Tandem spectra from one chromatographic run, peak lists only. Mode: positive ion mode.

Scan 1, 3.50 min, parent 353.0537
strong [above 25% of base peak]: [353.0496]
medium [5-25%]: [123.0447 160.0395 160.0651 174.0597 179.0703 231.0641 235.0074 249.1100 255.0775 256.0993 271.0704 273.0909 289.0834]

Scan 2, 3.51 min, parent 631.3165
strong [above 25% of base peak]: [260.1113 418.1756 422.3408]
medium [5-25%]: [123.1198 142.1304 185.1296 285.0194 298.1022 341.2495 374.2204 375.0368 512.0298 615.2354 625.7603]

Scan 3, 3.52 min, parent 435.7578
strong [above 25% of base peak]: [83.0464 125.0932 130.0602 177.1174 216.1254 250.1539 272.1502 284.1920 284.6922 323.8802 328.7202 335.0037 372.8428 380.9070]

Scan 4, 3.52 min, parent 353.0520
strong [above 25% of base peak]: [128.0543 160.0457 174.0550 255.0774 257.0928 261.0205 267.1207 271.0734 272.0835 273.0968 279.9202 299.7930 309.1320 329.0829]

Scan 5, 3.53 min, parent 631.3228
strong [above 25% of base peak]: [123.1123 203.0564 204.0858 260.1235 274.1111 286.1330 297.0859 305.1729 311.2162 416.9561 458.0927 508.2817 561.6221 564.8825]

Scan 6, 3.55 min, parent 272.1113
strong [above 25% of base peak]: [272.1089]
medium [5-25%]: [191.0088 219.0739 244.1074 256.1196 257.0693]
weak [below 5%]: [270.0942]

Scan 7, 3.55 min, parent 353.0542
strong [above 25% of base peak]: [100.0398 100.0771 114.0458 116.9876 156.0443 202.1059 253.0730 271.0872 272.0726 281.9238 309.1283 331.2174 335.1172 351.0755]

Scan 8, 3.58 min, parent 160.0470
strong [above 25% of base peak]: [114.0475 141.9571]
medium [5-25%]: [107.9565 142.0672]

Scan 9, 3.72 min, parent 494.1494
strong [above 25% of base peak]: [160.0428]
medium [5-25%]: [158.1229 161.0528 175.0725 176.0702 203.1082 257.0603 281.1082 287.0096 334.0500 336.0937 366.9984 406.0894 437.0177]

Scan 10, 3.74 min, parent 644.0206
strong [above 25% of base peak]: [644.0110]
medium [5-25%]: [217.0568 232.8570 244.1128 387.4009 416.8374 424.9698 441.4006 454.9410 483.6801 506.3038 534.2768 572.7775 609.3223]

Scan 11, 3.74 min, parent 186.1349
strong [above 25% of base peak]: [140.9996 163.1179]
medium [5-25%]: [115.9653 148.9702 169.0473 171.9784]

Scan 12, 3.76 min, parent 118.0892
strong [above 25% of base peak]: [118.0870]
medium [5-25%]: [118.1216]

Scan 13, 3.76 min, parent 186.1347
strong [above 25% of base peak]: [127.1387 161.9747 163.1625 186.1309]
medium [5-25%]: [114.9535 136.0867 163.1123 167.1044]

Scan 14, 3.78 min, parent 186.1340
strong [above 25% of base peak]: [143.9975 145.1007 145.9552 163.1177]
medium [5-25%]: [114.9551 117.9635 133.9725 161.9731]
weak [below 5%]: [159.0811]

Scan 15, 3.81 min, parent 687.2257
strong [above 25% of base peak]: [160.0425 213.9438 335.1110 353.1210]
medium [5-25%]: [174.0598 194.0856 213.0859 222.0811 428.2644 594.1247 681.1923 684.0448 684.7073 687.2156]

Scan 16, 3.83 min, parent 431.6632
strong [above 25% of base peak]: [140.0731 160.0450 180.0880 262.0526 327.9504 335.1033 359.0569 395.1288]
medium [5-25%]: [161.0770 217.0387 220.0430 258.9771 324.2160 429.8289]

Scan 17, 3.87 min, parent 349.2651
strong [above 25% of base peak]: [277.2155 295.2273]
medium [5-25%]: [86.1059 124.1172 158.0866 165.1281 197.0484 229.8878 277.1588 294.8531 296.2180 320.0553 333.3156 344.4252]

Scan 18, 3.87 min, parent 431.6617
strong [above 25% of base peak]: [117.0777 160.0448 161.0501 217.0618 405.2194]
medium [5-25%]: [125.9836 171.0617 176.0733 184.8898 266.0902 333.1428 335.1163 343.1234 386.8814]

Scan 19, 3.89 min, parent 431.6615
strong [above 25% of base peak]: [160.0429]
medium [5-25%]: [114.0402 140.0751 143.0215 161.0410 173.0528 179.0790 220.0423 248.0902 255.1109 264.0971 335.1010 351.1462 429.1992]

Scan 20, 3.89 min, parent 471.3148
strong [above 25% of base peak]: [471.3088]
medium [5-25%]: [98.1061 112.0739 129.0500 282.1835 324.2157 332.1932 355.0519 371.2216 392.9930 415.2427 427.7458 430.0443 453.1475]

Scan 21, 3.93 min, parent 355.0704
strong [above 25% of base peak]: [153.0104 180.0515 261.0176 273.0861 317.8618 319.0416]
medium [5-25%]: [115.9538 169.0716 174.0605 221.0603 227.0770 291.0226 327.2271 337.0548]

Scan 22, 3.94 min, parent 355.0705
strong [above 25% of base peak]: [84.0507 115.1100 175.1402 181.0639 187.0121 204.8732 233.8507 256.0800 259.0721 261.0224 273.0931 274.0923 309.1232 336.1073]

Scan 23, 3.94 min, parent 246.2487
strong [above 25% of base peak]: [95.0809 133.9700 153.0706 198.0613 205.9781 210.8611 212.1359 217.9904 226.9214 227.2022]

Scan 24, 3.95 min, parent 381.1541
strong [above 25% of base peak]: [174.0596 231.0825]
medium [5-25%]: [91.0558 145.0488 195.9341 203.0930 208.0953 232.0589 250.0566 305.2030 324.2480 349.1133 356.7149 369.9705]

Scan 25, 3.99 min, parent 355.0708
strong [above 25% of base peak]: [124.1216 125.0296 169.0658 228.1282 232.0797 261.0278 262.0311 274.0976 281.1736 292.0692 310.1209 316.2042 337.0483 338.3907]

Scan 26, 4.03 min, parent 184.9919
strong [above 25% of base peak]: [97.0657 114.9584 115.9638 139.9906 143.9594 161.9698 162.9654 163.1176 179.9755]
medium [5-25%]: [99.9626]

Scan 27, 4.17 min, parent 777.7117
strong [above 25% of base peak]: [338.9505 604.7921 731.6983 777.7076]
medium [5-25%]: [161.0522 323.9602 336.9778 488.8344 632.8005 633.7585 693.9980 731.7527 735.2610 737.0424]

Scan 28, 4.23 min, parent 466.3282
strong [above 25% of base peak]: [227.1438 412.2816 413.2937 430.3054]
medium [5-25%]: [157.0887 163.1472 200.1304 215.1866 237.1633 319.2632 337.2540 353.2386 356.2216 404.6624]

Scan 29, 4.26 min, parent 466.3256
strong [above 25% of base peak]: [412.2868 413.2841 430.2965 448.3062]
medium [5-25%]: [147.8660 169.1033 214.1681 330.9151 355.2331 394.3004 399.9316 400.0838 431.2959 433.5074]

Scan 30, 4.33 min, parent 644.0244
strong [above 25% of base peak]: [217.0674 221.0506 273.0645 302.0699 309.1313 484.1840 607.3054]
medium [5-25%]: [308.1675 311.1181 318.1017 419.1507 462.9999 463.9070 513.3825]

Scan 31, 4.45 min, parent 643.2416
strong [above 25% of base peak]: [309.1233]
medium [5-25%]: [102.0564 172.1137 199.1250 221.8505 257.1902 271.0954 284.1614 309.9699 335.1034 476.1914 510.8396 557.2596 630.3076]

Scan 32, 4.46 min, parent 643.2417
strong [above 25% of base peak]: [86.0945 136.0726 147.0670 177.0990 309.1259]
medium [5-25%]: [120.0843 174.0624 214.1268 215.1333 263.1196 264.8558 310.1319 331.1664 596.0125]

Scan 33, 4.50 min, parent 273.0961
strong [above 25% of base peak]: [106.0873 226.0766 244.0931 255.0791 256.2705 271.0769]
medium [5-25%]: [123.1170 202.0774 205.0630 227.0867 230.2546 242.0835 245.1337 255.9932]

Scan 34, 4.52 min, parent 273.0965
strong [above 25% of base peak]: [86.0592 202.0818 220.9388 226.0745 227.0863 228.1092 231.0797 242.0658 243.0761 245.1054 254.9057 255.0811 256.0887 271.0783]

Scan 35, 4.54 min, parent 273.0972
strong [above 25% of base peak]: [125.0966 203.0408 205.0681 245.0857 255.0959 256.0869 256.2660 257.0892 271.0766]
medium [5-25%]: [264.1030]

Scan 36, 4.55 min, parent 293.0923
strong [above 25% of base peak]: [125.1049 171.1231 194.9158 249.1714 252.9773 274.2355 290.8873 291.2841]

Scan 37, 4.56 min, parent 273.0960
strong [above 25% of base peak]: [131.0844 143.1088 143.9690 161.0910 248.8989 254.2554]

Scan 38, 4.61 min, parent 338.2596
strong [above 25% of base peak]: [171.1436 199.1092]
medium [5-25%]: [131.0920 172.1461 265.1302 274.9298 321.2368]
weak [below 5%]: [171.1938 315.8508]

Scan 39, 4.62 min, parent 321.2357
strong [above 25% of base peak]: [171.1396]
medium [5-25%]: [116.9819 172.1429]

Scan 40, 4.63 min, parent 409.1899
strong [above 25% of base peak]: [160.0462 191.1866 243.1458 250.1907 298.9508 335.1171 336.1199]
medium [5-25%]: [91.0541 114.0383 172.0456 217.0662 232.2180 250.1438 388.3898]

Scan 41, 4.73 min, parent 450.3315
strong [above 25% of base peak]: [414.2980 415.3029 432.3135]
medium [5-25%]: [95.0888 109.1083 201.1603 229.1936 252.1562 279.2063 321.2606 339.2749 414.3906 433.3232 434.3085]

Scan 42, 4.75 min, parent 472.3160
strong [above 25% of base peak]: [146.0176 250.0893 264.1896 325.0800 329.1149]
medium [5-25%]: [396.2785]

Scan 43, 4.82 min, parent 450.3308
strong [above 25% of base peak]: [414.3009 432.3083]
medium [5-25%]: [81.0751 121.1059 133.0637 177.1687 211.1465 212.1340 215.1833 292.1908 339.2713 415.3080 416.3094 433.3105]

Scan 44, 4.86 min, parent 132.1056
strong [above 25% of base peak]: [86.0977 132.1049]
medium [5-25%]: [99.5146 113.9622]

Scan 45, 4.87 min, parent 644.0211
strong [above 25% of base peak]: [272.0878 275.1594 297.0603 319.1485 409.8072 445.1656 488.1252 503.1462 557.8818 586.1742 604.0445 608.9869 624.9959 631.3112]

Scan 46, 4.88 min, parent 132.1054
strong [above 25% of base peak]: [86.0990 132.1021]
medium [5-25%]: [113.9672]

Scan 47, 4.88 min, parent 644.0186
strong [above 25% of base peak]: [228.0547 644.0134]
medium [5-25%]: [204.0989 323.1920 375.9464 387.0332 476.8999 499.9802 515.9691 551.9734 589.7110 610.0574 624.3253 642.3515]

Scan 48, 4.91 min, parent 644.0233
strong [above 25% of base peak]: [177.1353 199.0815 341.1279 352.8500 383.1818 406.8313 451.8335 489.8004 511.3323 539.3087 607.8711 617.8843 624.5294 633.6854]

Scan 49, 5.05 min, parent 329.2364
strong [above 25% of base peak]: [329.2331]
medium [5-25%]: [191.0413 193.2045 203.0272 285.1324 286.0569 321.8524 327.2216]

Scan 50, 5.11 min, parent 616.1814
strong [above 25% of base peak]: [498.1432 557.1610 572.1371 614.1619 616.1749]
medium [5-25%]: [372.9384 393.0010 468.1055 470.3689 499.1584 500.1607 527.1460 558.1747 573.1642]

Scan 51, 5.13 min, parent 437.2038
strong [above 25% of base peak]: [132.1041 161.1343 201.1775 270.0844 326.1689 399.1933 403.1710 411.6764 421.3520]
medium [5-25%]: [90.9406]

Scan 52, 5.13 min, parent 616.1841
strong [above 25% of base peak]: [395.2136 446.0876 495.1335 497.1630 498.1411 541.1613 544.8259 550.9160 557.1580 557.1830 558.1623 572.1387 573.1629 614.1642]

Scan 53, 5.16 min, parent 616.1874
strong [above 25% of base peak]: [486.1380 498.1473 499.1591 572.1478 573.1505 614.1631 616.1863]
medium [5-25%]: [139.9291 469.1145 484.1292 528.1516 554.0249 555.2071 557.1736]

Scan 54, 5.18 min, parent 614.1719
strong [above 25% of base peak]: [497.1410 528.1636 557.1597 572.1469 614.1633]
medium [5-25%]: [441.8981 453.0865 455.0879 473.1203 484.4899 498.1570 527.1544 578.5203 586.1755]

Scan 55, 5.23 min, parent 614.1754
strong [above 25% of base peak]: [365.9183 402.1754 405.2059 496.7507 498.1557 500.1490 513.1090 526.1328 528.1583 528.1804 570.1640 572.1698 573.1557 587.0463]

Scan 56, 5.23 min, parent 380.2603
strong [above 25% of base peak]: [264.2702 265.2706]
medium [5-25%]: [202.0933 247.2386 248.7903 362.2594]

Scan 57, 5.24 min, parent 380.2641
strong [above 25% of base peak]: [264.2718]
medium [5-25%]: [79.0553 167.1053 199.0186 247.2335 265.2700 288.9146 314.8838 319.1980 323.2242 342.8528 361.8215 363.2563 378.2041]

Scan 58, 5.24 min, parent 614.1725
strong [above 25% of base peak]: [254.0755 471.2944 483.1327 496.1839 498.1372 499.1418 512.1777 513.1300 526.1401 527.1631 528.1822 557.1544 572.1513 606.6121]

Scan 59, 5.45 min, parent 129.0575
strong [above 25% of base peak]: [111.0443]
medium [5-25%]: [82.0686 85.0384 129.0589]

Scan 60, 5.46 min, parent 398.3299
strong [above 25% of base peak]: [185.0470 203.0582 204.9842 339.2552 356.1799 358.1375 374.1281 398.3289]
medium [5-25%]: [85.0257 195.9206 331.1917 333.1171 334.1223 337.1364]

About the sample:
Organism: Homo sapiens
MS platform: maXis
Preparation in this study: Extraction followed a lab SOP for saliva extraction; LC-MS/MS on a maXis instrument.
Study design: Cultures of human cells and their media were analysed by LC-MS on a maXis instrument.
Material: cell culture
Method: maXis
Title: Human cell cultures
Keywords: cell cultures, media
